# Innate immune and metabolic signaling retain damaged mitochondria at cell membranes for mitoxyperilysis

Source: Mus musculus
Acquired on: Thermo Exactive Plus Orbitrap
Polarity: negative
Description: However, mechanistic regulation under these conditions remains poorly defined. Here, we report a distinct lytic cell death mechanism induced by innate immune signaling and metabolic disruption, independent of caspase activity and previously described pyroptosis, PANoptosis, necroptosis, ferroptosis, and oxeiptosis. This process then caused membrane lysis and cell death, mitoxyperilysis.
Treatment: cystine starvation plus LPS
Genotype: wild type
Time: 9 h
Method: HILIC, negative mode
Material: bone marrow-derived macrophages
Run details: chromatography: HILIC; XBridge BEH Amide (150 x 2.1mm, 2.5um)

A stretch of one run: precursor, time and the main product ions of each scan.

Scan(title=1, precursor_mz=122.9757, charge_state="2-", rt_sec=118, peak_list={
    51.0646: 6,
    53.1229: 4,
    55.6942: 5,
    57.2927: 5,
    57.5095: 6,
    58.9383: 5,
    60.8212: 6,
    79.9571: 58,
    89.5925: 7,
    91.6333: 6,
    92.4351: 6,
    94.9808: 53,
    96.1630: 6,
    107.2918: 6,
    107.9287: 5,
    110.8216: 6,
    122.9758: 100,
    130.4626: 6,
    134.5480: 6,
    135.1309: 6,
    138.4735: 6
})

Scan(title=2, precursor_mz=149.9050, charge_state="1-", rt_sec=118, peak_list={
    64.0412: 4,
    86.1117: 5,
    90.0555: 4,
    113.0183: 4,
    114.9363: 100,
    146.1304: 5
})

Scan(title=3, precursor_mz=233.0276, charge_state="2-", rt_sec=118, peak_list={
    51.6003: 10,
    57.7684: 11,
    60.5518: 13,
    80.7430: 11,
    87.9289: 13,
    91.6337: 48,
    93.5724: 13,
    99.9492: 13,
    104.6568: 11,
    108.1091: 11,
    110.3738: 11,
    114.0963: 11,
    114.1709: 12,
    116.9430: 14,
    117.8476: 12,
    141.0018: 16,
    153.1450: 15,
    162.9239: 13,
    190.0660: 15,
    193.7937: 13,
    200.6823: 13,
    233.0278: 100
})

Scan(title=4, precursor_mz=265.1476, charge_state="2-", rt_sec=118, peak_list={
    56.9841: 8,
    57.3755: 8,
    57.5802: 9,
    58.0852: 8,
    71.3937: 9,
    88.6429: 9,
    96.9599: 26,
    97.6248: 9,
    99.6222: 11,
    129.0087: 10,
    150.8884: 12,
    152.9266: 11,
    163.5436: 11,
    169.4129: 11,
    169.7551: 11,
    173.6617: 12,
    209.2568: 12,
    225.1505: 11,
    233.4142: 13,
    247.4877: 11,
    253.3542: 14,
    265.1479: 100
})

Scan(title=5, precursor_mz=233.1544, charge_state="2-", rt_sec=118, peak_list={
    52.0693: 6,
    53.7294: 5,
    57.5685: 6,
    84.6192: 7,
    86.8653: 7,
    95.9101: 7,
    106.5271: 8,
    127.3862: 7,
    127.7721: 7,
    134.3836: 7,
    137.6719: 8,
    166.3280: 7,
    176.6373: 7,
    184.6146: 7,
    213.9709: 8,
    215.8437: 8,
    216.2143: 9,
    233.1545: 100
})

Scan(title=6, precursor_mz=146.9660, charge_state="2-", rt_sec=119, peak_list={
    51.9279: 2,
    61.8371: 1,
    61.9878: 100,
    63.8165: 2,
    85.8792: 1,
    92.5774: 2,
    93.7831: 1,
    102.5369: 2,
    108.3330: 2,
    122.1907: 2,
    122.3182: 2,
    125.8719: 2,
    141.0922: 2
})

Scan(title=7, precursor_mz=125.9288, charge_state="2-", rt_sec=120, peak_list={
    52.5587: 2,
    52.9224: 2,
    55.1500: 2,
    58.4253: 2,
    61.0637: 2,
    71.1569: 2,
    72.1396: 2,
    80.9684: 2,
    81.6460: 2,
    82.4647: 3,
    87.3876: 2,
    91.6333: 3,
    94.7966: 3,
    95.8046: 3,
    98.1438: 3,
    108.3875: 2,
    115.0916: 3,
    117.9854: 3,
    125.9288: 100,
    129.8205: 3,
    136.9760: 3
})

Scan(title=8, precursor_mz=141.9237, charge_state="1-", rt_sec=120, peak_list={
    87.1025: 3,
    99.9258: 100,
    109.9339: 74,
    141.9238: 41
})

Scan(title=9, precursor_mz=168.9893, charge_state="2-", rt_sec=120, peak_list={
    51.4602: 16,
    52.1833: 15,
    52.5479: 15,
    52.8102: 16,
    64.7659: 19,
    66.6440: 16,
    76.1876: 17,
    77.7902: 17,
    81.7071: 16,
    90.9854: 19,
    102.0394: 17,
    103.8704: 17,
    129.5193: 24,
    143.5087: 19,
    167.1467: 20,
    168.9896: 100
})

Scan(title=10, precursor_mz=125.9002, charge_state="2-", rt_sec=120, peak_list={
    54.4075: 1,
    55.4929: 2,
    58.2286: 1,
    60.1716: 1,
    62.3879: 2,
    63.4267: 2,
    75.8937: 2,
    78.5544: 2,
    81.2553: 2,
    97.9319: 2,
    125.8999: 100,
    130.8335: 2
})

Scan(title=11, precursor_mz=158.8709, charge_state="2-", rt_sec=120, peak_list={
    51.5736: 7,
    53.6462: 5,
    58.0164: 5,
    64.9609: 6,
    65.5752: 6,
    66.2471: 5,
    91.6337: 6,
    98.3720: 7,
    101.4822: 6,
    113.3445: 6,
    116.9283: 6,
    123.9020: 100,
    131.5264: 6,
    144.2971: 6,
    150.4362: 7
})

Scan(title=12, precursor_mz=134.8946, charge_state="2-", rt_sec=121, peak_list={
    50.3264: 4,
    53.9720: 4,
    59.8118: 4,
    68.5526: 4,
    74.9393: 4,
    89.5886: 4,
    105.0534: 4,
    134.8946: 100,
    153.7298: 4
})

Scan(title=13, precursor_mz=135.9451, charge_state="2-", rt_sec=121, peak_list={
    55.6477: 9,
    61.3777: 9,
    68.1072: 9,
    71.4979: 10,
    73.9759: 9,
    76.5246: 9,
    79.9570: 9,
    80.9649: 100,
    87.3945: 9,
    105.9604: 41,
    109.9423: 100,
    116.5120: 10,
    135.9451: 86
})

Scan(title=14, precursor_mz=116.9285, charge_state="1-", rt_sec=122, peak_list={
    99.9258: 10,
    116.9286: 100
})

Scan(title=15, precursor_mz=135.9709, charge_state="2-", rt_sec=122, peak_list={
    63.7310: 1,
    66.5913: 1,
    77.4042: 1,
    80.9649: 7,
    95.4560: 1,
    103.9423: 1,
    105.9605: 2,
    109.9420: 3,
    135.9710: 100
})

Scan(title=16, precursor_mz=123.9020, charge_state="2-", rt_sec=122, peak_list={
    52.9400: 1,
    58.7110: 1,
    60.9396: 1,
    62.1388: 1,
    74.8664: 1,
    85.4524: 1,
    87.0358: 1,
    106.6392: 1,
    109.7561: 1,
    115.2346: 1,
    123.9021: 100,
    125.8283: 1,
    135.4433: 1,
    136.9078: 2
})

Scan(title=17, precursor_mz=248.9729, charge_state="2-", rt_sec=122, peak_list={
    56.3178: 4,
    62.1717: 5,
    65.5126: 4,
    76.6288: 5,
    80.3606: 5,
    98.0484: 5,
    106.2073: 5,
    114.8548: 5,
    120.1901: 6,
    122.0146: 5,
    145.6821: 5,
    177.3854: 5,
    191.4081: 5,
    227.4449: 5,
    230.2117: 6,
    248.9731: 100,
    262.9440: 6
})

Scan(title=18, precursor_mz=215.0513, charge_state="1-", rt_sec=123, peak_list={
    53.9728: 2,
    66.9329: 2,
    70.0836: 3,
    93.1131: 3,
    103.1185: 2,
    141.9946: 3,
    172.0627: 3,
    215.0515: 100
})

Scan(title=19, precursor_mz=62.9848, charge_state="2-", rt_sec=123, peak_list={
    60.5197: 1,
    62.9849: 100,
    68.2105: 1
})

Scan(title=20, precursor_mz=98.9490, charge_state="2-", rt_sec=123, peak_list={
    51.5891: 3,
    57.7618: 2,
    59.8018: 2,
    69.7863: 3,
    71.2383: 2,
    75.3097: 2,
    76.2191: 3,
    86.9476: 3,
    91.7031: 3,
    98.9490: 100,
    114.0024: 3
})

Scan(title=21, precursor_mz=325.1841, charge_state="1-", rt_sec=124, peak_list={
    85.9232: 7,
    112.8507: 7,
    172.1516: 6,
    215.2303: 7,
    244.2462: 7,
    325.1845: 100
})

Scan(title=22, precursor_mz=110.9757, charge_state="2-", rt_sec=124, peak_list={
    50.9589: 1,
    51.1147: 1,
    63.2476: 1,
    78.4332: 1,
    79.9571: 8,
    83.7474: 1,
    89.8100: 1,
    95.9345: 1,
    108.2565: 1,
    110.9757: 100,
    115.1859: 1,
    116.2132: 1,
    118.3414: 1
})

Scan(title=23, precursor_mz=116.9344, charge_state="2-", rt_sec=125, peak_list={
    91.6323: 3,
    99.9258: 44,
    116.9345: 100
})

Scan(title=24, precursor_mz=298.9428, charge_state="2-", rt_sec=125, peak_list={
    79.9570: 5,
    98.9557: 3,
    298.9431: 100
})

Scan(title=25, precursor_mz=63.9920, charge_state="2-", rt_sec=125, peak_list={
    63.9620: 1,
    63.9921: 100
})

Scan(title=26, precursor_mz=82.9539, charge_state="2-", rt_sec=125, peak_list={
    54.7519: 1,
    59.5937: 1,
    59.9840: 1,
    61.0135: 1,
    66.2002: 1,
    66.9588: 3,
    78.5377: 1,
    82.9539: 100,
    86.9365: 1,
    98.4896: 2,
    100.4295: 1,
    101.5692: 1
})

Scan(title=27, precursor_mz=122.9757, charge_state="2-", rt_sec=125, peak_list={
    52.5438: 4,
    53.8950: 4,
    53.9570: 4,
    64.5481: 5,
    65.9499: 5,
    66.9604: 5,
    73.7558: 5,
    74.4776: 5,
    74.9296: 5,
    79.9571: 57,
    80.2831: 5,
    82.1041: 4,
    85.8743: 4,
    88.9413: 4,
    89.5956: 5,
    94.9808: 61,
    104.4837: 6,
    115.8814: 6,
    119.3078: 5,
    122.9758: 100,
    140.6083: 5,
    142.2214: 5
})

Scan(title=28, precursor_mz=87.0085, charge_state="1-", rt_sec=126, peak_list={
    53.4286: 91,
    63.4609: 100,
    82.9464: 97
})

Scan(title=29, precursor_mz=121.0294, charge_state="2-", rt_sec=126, peak_list={
    53.4431: 3,
    55.8854: 3,
    58.7635: 3,
    59.5537: 3,
    60.9259: 3,
    65.0300: 3,
    67.1577: 4,
    69.1685: 4,
    69.7108: 3,
    70.7835: 4,
    81.8493: 3,
    83.1025: 4,
    89.9834: 3,
    96.0370: 4,
    110.5930: 3,
    116.2811: 4,
    116.9085: 3,
    121.0296: 100,
    122.9146: 5,
    129.1643: 4
})

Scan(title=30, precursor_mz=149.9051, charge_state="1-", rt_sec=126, peak_list={
    51.9765: 7,
    74.9215: 7,
    114.9364: 100
})
